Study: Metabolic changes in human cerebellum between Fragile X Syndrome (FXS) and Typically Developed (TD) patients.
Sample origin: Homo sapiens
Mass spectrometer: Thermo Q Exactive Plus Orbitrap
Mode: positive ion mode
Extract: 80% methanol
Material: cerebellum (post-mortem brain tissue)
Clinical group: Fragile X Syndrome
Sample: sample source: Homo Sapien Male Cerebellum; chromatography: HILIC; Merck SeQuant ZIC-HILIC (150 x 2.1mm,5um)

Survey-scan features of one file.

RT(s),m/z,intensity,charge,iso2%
679,328.695,6.8e4,-,-
679,158.922,3.5e4,-,-
679,242.175,3.4e4,-,-
679,661.060,3.1e4,-,-
679,230.175,2.8e4,-,-
679,124.112,2.0e4,-,-
680,856.005,4.7e4,-,-
680,189.122,2.8e4,-,-
680,164.136,2.6e4,-,-
680,184.889,2.4e4,-,-
680,143.154,2.4e4,-,-
680,168.123,2.3e4,-,-
680,107.050,2.3e4,-,-
680,144.066,1.8e4,-,-
680,132.089,1.8e4,-,-
682,164.930,6.4e4,-,-
682,627.201,6.1e4,-,-
683,711.864,8.0e4,-,-
683,238.153,7.1e4,-,-
683,216.878,3.5e4,-,-
683,905.913,3.1e4,-,-
683,154.086,3.0e4,-,-
685,606.085,6.5e4,-,-
685,89.073,2.6e4,-,-
686,208.653,5.6e4,-,-
686,74.099,5.2e4,-,-
686,710.220,3.7e4,-,-
686,181.014,3.7e4,-,-
686,660.628,2.8e4,-,-
686,475.299,2.3e4,-,-
686,260.934,2.3e4,-,-
686,199.170,2.0e4,-,-
688,444.238,3.8e4,-,-
688,664.607,3.5e4,-,-
688,180.904,3.5e4,-,-
688,623.257,2.3e4,-,-
688,201.160,1.8e4,-,-
689,933.776,8.3e4,-,-
689,933.552,4.5e4,-,-
689,230.175,2.4e4,-,-
689,254.898,2.3e4,-,-
690,988.584,2.3e5,-,-
690,133.097,1.7e5,-,-
690,933.719,1.3e5,-,-
690,221.074,2.8e4,-,-
690,828.420,2.8e4,-,-
690,183.102,2.7e4,-,-
692,988.997,2.1e5,-,-
692,988.467,1.5e5,-,-
692,933.609,1.1e5,2,-
692,830.756,4.0e4,-,-
692,214.180,2.9e4,-,-
692,153.091,2.4e4,-,-
692,139.075,2.1e4,-,-
692,147.065,2.1e4,-,-
693,933.663,1.5e5,-,-
693,988.351,1.1e5,-,-
693,712.008,1.0e5,-,-
693,989.055,6.2e4,-,-
693,153.102,2.6e4,-,-
695,988.643,2.3e5,-,-
695,116.071,1.5e5,-,-
695,988.938,1.2e5,-,-
695,933.999,6.8e4,-,-
695,157.097,2.6e4,-,-
696,988.525,2.0e5,-,-
696,988.761,1.8e5,-,-
696,988.820,1.6e5,1,-
696,988.409,1.3e5,-,-
696,933.941,6.3e4,-,-
696,134.081,4.4e4,-,-
696,209.154,3.0e4,-,-
696,87.056,2.8e4,-,-
696,200.201,2.4e4,-,-
696,160.116,2.2e4,-,-
696,136.912,2.2e4,-,-
696,155.920,1.9e4,-,-
698,933.830,1.2e5,-,-
698,150.991,3.1e4,-,-
698,159.149,3.0e4,-,-
698,300.906,2.8e4,-,-
698,185.129,2.7e4,-,-
698,307.949,2.0e4,-,-
699,988.879,1.7e5,-,-
699,933.497,4.5e4,-,-
699,297.242,3.3e4,-,-
701,189.135,1.2e5,-,-
701,933.886,1.1e5,-,-
701,934.054,5.4e4,-,-
701,712.293,4.4e4,-,-
702,226.994,2.6e4,-,-
702,124.076,2.6e4,-,-
702,114.055,2.5e4,-,-
702,200.128,2.2e4,-,-
704,144.102,2.7e5,-,-
704,989.116,6.8e4,-,-
704,989.644,6.1e4,-,-
704,709.935,4.6e4,-,-
704,989.232,3.7e4,-,-
704,664.674,3.1e4,-,-
704,129.066,2.6e4,-,-
704,399.250,2.3e4,-,-
704,212.957,2.1e4,-,-
705,183.110,4.3e4,-,-
705,112.095,3.7e4,-,-
705,88.079,3.7e4,-,-
705,214.981,2.4e4,-,-
705,488.358,2.4e4,-,-
705,97.040,2.2e4,-,-
706,205.118,3.7e4,-,-
706,78.956,2.8e4,-,-
706,239.106,2.6e4,-,-
708,134.081,4.1e4,-,-
708,158.992,2.7e4,-,-
709,200.013,5.7e4,-,-
709,103.087,4.2e4,-,-
711,830.254,5.7e4,-,-
711,212.082,2.4e4,-,-
712,754.868,8.1e4,-,-
712,755.142,7.7e4,-,-
712,173.134,6.0e4,-,-
712,684.201,3.8e4,-,-
712,933.608,3.7e4,-,-
712,188.140,3.4e4,-,-
712,333.169,3.1e4,-,-
712,265.104,3.1e4,-,-
714,341.003,5.6e4,-,-
714,236.156,3.9e4,-,-
714,147.055,3.4e4,-,-
714,214.180,3.2e4,-,-
714,154.913,2.7e4,-,-
715,754.777,8.7e4,-,-
715,164.136,2.9e4,-,-
715,120.102,2.7e4,-,-
717,754.959,1.1e5,-,-
717,136.087,2.5e4,-,-
717,137.025,2.4e4,-,-
717,202.144,2.2e4,-,-
718,188.092,2.4e4,-,-
720,755.233,5.8e4,-,-
720,830.154,3.4e4,-,-
720,186.185,2.9e4,-,-
720,152.071,2.8e4,-,-
720,418.380,2.4e4,-,-
721,134.081,4.5e4,-,-
721,182.009,2.4e4,-,-
721,117.066,2.2e4,-,-
722,755.050,9.3e4,-,-
722,712.150,5.8e4,-,-
722,278.898,3.8e4,-,-
722,933.720,3.7e4,-,-
722,73.077,2.2e4,-,-
724,988.468,6.0e4,-,-
724,830.456,4.8e4,-,-
724,229.236,2.2e4,-,-
725,744.588,7.6e4,-,-
725,304.175,3.1e4,-,-
725,141.051,2.5e4,-,-
725,138.091,2.3e4,-,-
727,744.497,5.2e4,-,-
727,167.082,3.3e4,-,-
727,132.991,3.3e4,-,-
727,112.018,3.0e4,-,-
728,818.944,6.3e4,-,-
728,134.081,4.3e4,-,-
728,189.122,2.8e4,-,-
730,819.145,4.1e4,-,-
730,84.045,2.2e4,-,-
731,744.861,8.6e4,-,-
731,745.135,8.0e4,-,-
731,124.041,4.8e4,-,-
731,212.957,2.3e4,-,-
733,744.953,6.3e4,-,-
733,834.894,4.8e4,-,-
733,819.047,3.6e4,-,-
733,182.009,2.7e4,-,-
733,155.920,2.4e4,-,-
734,745.043,5.5e4,-,-
735,744.679,1.3e5,-,-
735,275.208,4.4e4,-,-
735,160.108,3.3e4,-,-
735,206.083,3.3e4,-,-
735,136.912,3.1e4,-,-
735,309.041,2.4e4,-,-
735,208.133,2.3e4,-,-
737,744.770,9.5e4,-,-
737,256.916,4.6e4,-,-
737,313.176,2.9e4,-,-
738,766.930,3.4e4,-,-
738,274.274,2.8e4,-,-
738,187.097,2.6e4,-,-
738,164.107,2.5e4,-,-
738,202.144,2.4e4,-,-
738,247.898,1.9e4,-,-
740,134.081,3.9e4,-,-
740,799.005,3.4e4,-,-
740,139.075,2.4e4,-,-
740,418.379,2.1e4,-,-
741,137.071,2.8e5,-,-
741,255.097,9.0e4,-,-
